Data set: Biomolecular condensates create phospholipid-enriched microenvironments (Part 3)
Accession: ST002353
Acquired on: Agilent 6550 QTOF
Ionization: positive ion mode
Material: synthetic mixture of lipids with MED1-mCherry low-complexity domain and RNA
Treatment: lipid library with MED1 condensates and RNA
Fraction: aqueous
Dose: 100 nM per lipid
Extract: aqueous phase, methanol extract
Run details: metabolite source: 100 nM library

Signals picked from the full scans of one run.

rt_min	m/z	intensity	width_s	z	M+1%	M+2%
7.57	235.093	3.6e5	36	1	11	-
7.64	182.081	1.1e5	10	-	-	-
7.70	371.076	1.4e5	191	1	18	-
7.70	703.509	6.5e4	12	2	79	-
7.75	427.389	5.8e4	11	-	-	-
7.85	608.386	3.1e5	12	1	30	7
7.87	148.097	5.2e4	10	-	-	-
7.88	194.103	5.1e6	10	1	7	1
7.90	399.358	8.1e4	11	1	30	-
8.07	371.327	2.0e5	9	1	22	-
8.10	127.073	8.3e4	11	-	-	-
8.15	176.056	3.3e5	18	1	8	-
8.17	132.102	2.5e5	9	1	8	-
8.17	190.072	2.0e5	18	1	9	-
8.17	130.050	6.2e4	18	-	-	-
8.18	424.270	1.4e5	9	1	25	-
8.18	86.096	7.3e4	9	-	-	-
8.18	442.282	6.5e4	9	1	26	-
8.25	652.412	2.4e5	13	1	30	8
8.25	557.098	6.6e4	29	1	26	29
8.28	343.296	4.2e5	10	1	21	-
8.37	315.080	1.6e5	63	-	-	-
8.41	294.178	2.4e5	114	-	-	-
8.55	274.104	6.9e4	25	-	-	-
8.56	180.087	9.0e5	14	1	7	2
8.58	178.071	1.5e5	21	1	8	-
8.61	773.587	6.7e4	108	1	70	22
8.63	208.119	9.7e4	11	-	-	-
8.65	696.438	1.8e5	14	1	32	8
8.65	208.157	6.9e4	9	-	-	-
8.65	209.118	6.3e4	119	1	25	-
8.66	294.206	2.5e5	129	-	-	-
8.66	118.086	2.4e5	10	1	7	-
8.66	410.254	1.4e5	9	1	26	-
8.68	223.206	7.2e4	128	-	-	-
8.70	219.138	8.4e4	64	-	-	-
8.71	225.149	4.3e5	109	1	16	-
8.71	237.113	3.2e5	133	1	16	-
8.71	237.221	5.3e4	114	-	-	-
8.76	325.202	3.8e5	108	1	22	-
8.76	310.202	2.5e5	115	-	-	-
8.76	251.237	1.2e5	111	-	-	-
8.76	221.117	1.1e5	137	-	-	-
8.83	306.129	1.1e5	26	-	-	-
8.83	358.209	6.0e4	10	1	16	-
8.84	264.083	1.4e6	11	1	10	2
8.84	131.045	8.5e4	12	-	-	-
8.84	233.077	6.6e4	14	-	-	-
8.86	234.084	1.6e5	12	-	-	-
8.94	134.044	3.5e5	14	1	5	-
8.94	88.038	1.0e5	15	-	-	-
8.98	120.065	2.0e5	10	1	7	-
8.98	205.082	9.0e4	16	-	-	-
9.01	740.464	1.1e5	16	1	37	9
9.03	312.190	1.2e5	78	1	17	-
9.08	355.011	1.8e5	10	1	12	59
9.08	359.007	7.3e4	10	1	10	-
9.09	220.093	9.6e4	24	-	-	-
9.12	231.061	1.2e5	10	1	9	-
9.14	311.187	5.8e5	80	-	-	-
9.21	321.130	3.2e6	74	1	12	2
9.22	349.018	5.3e5	13	1	15	42
9.22	697.028	6.8e4	11	1	39	79
9.26	368.254	5.2e4	43	-	-	-
9.31	164.092	3.1e5	8	1	8	2
9.31	118.049	8.2e4	35	1	6	-
9.32	351.228	2.8e5	55	1	24	-
9.32	106.050	2.0e5	8	1	4	-
9.32	132.065	1.6e5	37	-	-	-
9.32	369.240	6.8e4	42	-	-	-
9.32	60.044	6.2e4	110	-	-	-
9.32	531.489	5.9e4	12	1	43	-
9.34	59.059	2.1e5	54	-	-	-
9.34	383.254	9.1e4	46	-	-	-
9.34	784.490	6.4e4	16	1	40	-
9.36	519.488	9.7e4	11	1	39	-
9.37	517.473	6.0e4	12	1	37	-
9.41	290.269	1.0e5	10	-	-	-
9.41	503.457	1.0e5	11	1	35	-
9.44	291.130	7.8e4	12	-	-	-
9.51	329.096	1.4e5	30	-	-	-
9.54	385.091	1.9e5	27	1	18	-
9.56	307.116	2.2e7	31	1	17	3
9.56	203.103	1.4e5	27	-	-	-
9.57	261.108	9.1e4	24	-	-	-
9.59	174.076	1.3e5	29	-	-	-
9.62	326.379	9.9e4	11	1	24	-
9.62	201.087	7.1e4	22	-	-	-
9.67	249.109	5.2e5	16	1	11	-
9.67	263.088	4.4e5	13	1	10	-
9.70	360.363	6.8e4	11	-	-	-
9.72	127.050	9.6e4	8	-	-	-
9.79	293.099	1.6e6	9	1	11	2
9.79	423.431	6.9e4	10	-	-	-
9.80	332.331	1.7e5	10	1	25	-
9.82	478.322	6.9e4	11	1	37	-
9.84	205.082	7.7e4	18	-	-	-
9.87	395.400	1.1e5	10	1	25	-
9.87	266.212	7.0e4	26	-	-	-
9.92	304.300	1.2e5	10	1	27	-
